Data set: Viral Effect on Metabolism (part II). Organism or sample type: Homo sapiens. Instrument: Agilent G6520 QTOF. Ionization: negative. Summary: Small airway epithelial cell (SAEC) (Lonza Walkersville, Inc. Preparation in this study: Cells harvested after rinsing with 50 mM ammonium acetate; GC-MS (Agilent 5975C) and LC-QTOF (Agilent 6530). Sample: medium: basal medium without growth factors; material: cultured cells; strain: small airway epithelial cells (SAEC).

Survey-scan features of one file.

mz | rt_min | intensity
202.054 | 26.04 | 1.5e3
263.037 | 26.04 | 1.4e3
215.036 | 26.04 | 1.4e3
345.013 | 26.06 | 2.4e3
195.034 | 26.06 | 1.4e3
297.027 | 26.08 | 1.2e3
417.269 | 26.08 | 1.1e3
254.021 | 26.09 | 1.5e3
255.024 | 26.13 | 1.8e3
263.041 | 26.13 | 1.6e3
274.881 | 26.18 | 2.7e3
196.909 | 26.18 | 1.6e3
288.911 | 26.19 | 2.2e3
307.015 | 26.21 | 1.4e3
306.077 | 26.21 | 1.3e3
132.996 | 26.24 | 1.5e3
249.026 | 26.26 | 3.0e3
214.914 | 26.28 | 2.7e3
254.906 | 26.28 | 1.9e3
327.014 | 26.28 | 1.2e3
263.038 | 26.29 | 1.4e3
254.956 | 26.31 | 1.3e3
364.890 | 26.33 | 1.2e3
196.904 | 26.34 | 1.4e3
312.901 | 26.38 | 1.5e3
195.033 | 26.38 | 1.4e3
380.901 | 26.41 | 1.4e3
371.002 | 26.41 | 1.2e3
307.016 | 26.44 | 1.4e3
390.963 | 26.46 | 1.4e3
260.921 | 26.46 | 1.3e3
297.029 | 26.46 | 1.3e3
271.079 | 26.48 | 2.3e3
249.029 | 26.49 | 2.7e3
304.169 | 26.49 | 1.8e3
259.921 | 26.51 | 1.9e3
137.937 | 26.54 | 2.3e3
168.965 | 26.54 | 1.5e3
383.120 | 26.54 | 1.3e3
475.303 | 26.58 | 2.0e3
781.471 | 26.58 | 1.5e3
325.022 | 26.59 | 3.1e3
369.099 | 26.59 | 1.4e3
929.544 | 26.63 | 1.5e3
260.921 | 26.63 | 1.2e3
274.053 | 26.64 | 1.5e3
330.998 | 26.66 | 2.8e3
196.904 | 26.66 | 1.9e3
287.046 | 26.66 | 1.3e3
186.975 | 26.68 | 3.8e3
312.987 | 26.68 | 3.3e3
254.908 | 26.68 | 1.4e3
571.240 | 26.68 | 1.3e3
304.171 | 26.69 | 2.7e3
419.275 | 26.69 | 1.8e3
623.357 | 26.73 | 1.3e3
345.088 | 26.73 | 1.2e3
475.301 | 26.74 | 3.2e3
192.070 | 26.74 | 2.5e3
134.975 | 26.74 | 1.6e3
502.349 | 26.74 | 1.3e3
755.457 | 26.76 | 3.0e3
423.277 | 26.76 | 2.4e3
420.266 | 26.76 | 1.7e3
775.435 | 26.76 | 1.7e3
571.244 | 26.76 | 1.6e3
464.298 | 26.76 | 1.4e3
274.052 | 26.76 | 1.3e3
783.442 | 26.76 | 1.3e3
610.351 | 26.78 | 2.3e3
460.308 | 26.78 | 2.1e3
313.236 | 26.78 | 1.3e3
272.033 | 26.79 | 1.5e3
611.345 | 26.79 | 1.2e3
500.272 | 26.79 | 1.2e3
448.270 | 26.81 | 3.2e3
409.279 | 26.81 | 2.4e3
419.268 | 26.81 | 2.3e3
477.326 | 26.81 | 2.3e3
120.033 | 26.81 | 2.1e3
773.467 | 26.81 | 1.7e3
195.035 | 26.81 | 1.3e3
241.218 | 26.81 | 1.2e3
364.238 | 26.83 | 3.3e3
489.291 | 26.83 | 3.0e3
232.179 | 26.83 | 2.1e3
517.286 | 26.83 | 1.8e3
650.418 | 26.83 | 1.6e3
438.966 | 26.83 | 1.6e3
564.348 | 26.83 | 1.5e3
699.426 | 26.83 | 1.4e3
291.214 | 26.83 | 1.4e3
430.247 | 26.83 | 1.4e3
626.378 | 26.83 | 1.3e3
487.284 | 26.84 | 2.9e3
624.405 | 26.84 | 2.7e3
254.023 | 26.84 | 2.5e3
663.350 | 26.84 | 1.6e3
431.274 | 26.84 | 1.5e3
253.218 | 26.84 | 1.2e3
565.323 | 26.86 | 2.7e3
347.212 | 26.86 | 2.6e3
625.393 | 26.86 | 2.2e3
600.377 | 26.86 | 2.1e3
460.303 | 26.86 | 2.1e3
584.333 | 26.86 | 1.7e3
495.284 | 26.86 | 1.7e3
756.459 | 26.86 | 1.6e3
389.268 | 26.86 | 1.5e3
303.220 | 26.86 | 1.4e3
537.329 | 26.86 | 1.2e3
301.236 | 26.88 | 2.3e3
474.282 | 26.88 | 2.1e3
511.287 | 26.88 | 2.0e3
757.426 | 26.88 | 1.9e3
389.263 | 26.88 | 1.7e3
361.191 | 26.88 | 1.5e3
359.201 | 26.88 | 1.5e3
548.292 | 26.88 | 1.5e3
617.364 | 26.88 | 1.5e3
349.195 | 26.88 | 1.2e3
446.276 | 26.89 | 1.7e3
392.243 | 26.89 | 1.6e3
478.313 | 26.89 | 1.6e3
488.963 | 26.89 | 1.6e3
627.363 | 26.89 | 1.5e3
601.351 | 26.89 | 1.5e3
665.339 | 26.89 | 1.2e3
365.230 | 26.91 | 3.8e3
477.328 | 26.91 | 2.7e3
418.253 | 26.91 | 2.6e3
499.282 | 26.91 | 2.5e3
261.129 | 26.91 | 2.2e3
415.280 | 26.91 | 2.1e3
287.223 | 26.91 | 2.0e3
652.385 | 26.91 | 1.2e3
583.343 | 26.93 | 3.5e3
592.332 | 26.93 | 2.9e3
419.273 | 26.93 | 2.5e3
406.248 | 26.93 | 2.0e3
566.316 | 26.93 | 1.9e3
621.355 | 26.93 | 1.7e3
278.156 | 26.93 | 1.6e3
307.162 | 26.93 | 1.6e3
502.349 | 26.93 | 1.5e3
574.309 | 26.93 | 1.4e3
471.279 | 26.93 | 1.3e3
472.264 | 26.93 | 1.2e3
563.355 | 26.94 | 2.0e3
492.323 | 26.94 | 1.5e3
637.357 | 26.94 | 1.3e3
430.974 | 26.96 | 3.4e3
544.965 | 26.96 | 2.7e3
494.971 | 26.96 | 2.1e3
497.282 | 26.96 | 2.1e3
436.281 | 26.96 | 1.9e3
235.044 | 26.96 | 1.3e3
445.289 | 26.98 | 2.5e3
439.113 | 26.98 | 1.9e3
234.923 | 26.98 | 1.6e3
268.155 | 26.98 | 1.5e3
529.281 | 26.98 | 1.5e3
195.038 | 26.98 | 1.3e3
537.336 | 26.98 | 1.3e3
437.268 | 26.98 | 1.2e3
594.962 | 26.99 | 3.2e3
608.383 | 26.99 | 2.9e3
480.970 | 26.99 | 2.0e3
485.274 | 26.99 | 1.8e3
514.296 | 26.99 | 1.5e3
555.214 | 26.99 | 1.4e3
145.034 | 26.99 | 1.3e3
575.282 | 26.99 | 1.3e3
414.253 | 27.01 | 3.5e3
644.959 | 27.01 | 3.1e3
271.078 | 27.01 | 2.6e3
530.967 | 27.01 | 2.0e3
490.307 | 27.01 | 1.9e3
457.288 | 27.01 | 1.8e3
446.279 | 27.01 | 1.7e3
513.287 | 27.01 | 1.4e3
465.294 | 27.01 | 1.2e3
287.046 | 27.03 | 1.5e3
503.302 | 27.03 | 1.3e3
590.343 | 27.03 | 1.2e3
392.242 | 27.04 | 1.8e3
538.327 | 27.04 | 1.7e3
539.318 | 27.04 | 1.4e3
401.289 | 27.04 | 1.4e3
429.264 | 27.04 | 1.3e3
623.360 | 27.04 | 1.2e3
178.985 | 27.06 | 1.9e3
415.273 | 27.06 | 1.8e3
297.203 | 27.06 | 1.7e3
437.272 | 27.06 | 1.6e3
465.282 | 27.06 | 1.3e3
492.316 | 27.06 | 1.3e3
647.357 | 27.06 | 1.2e3
432.265 | 27.08 | 3.5e3
391.249 | 27.08 | 3.3e3
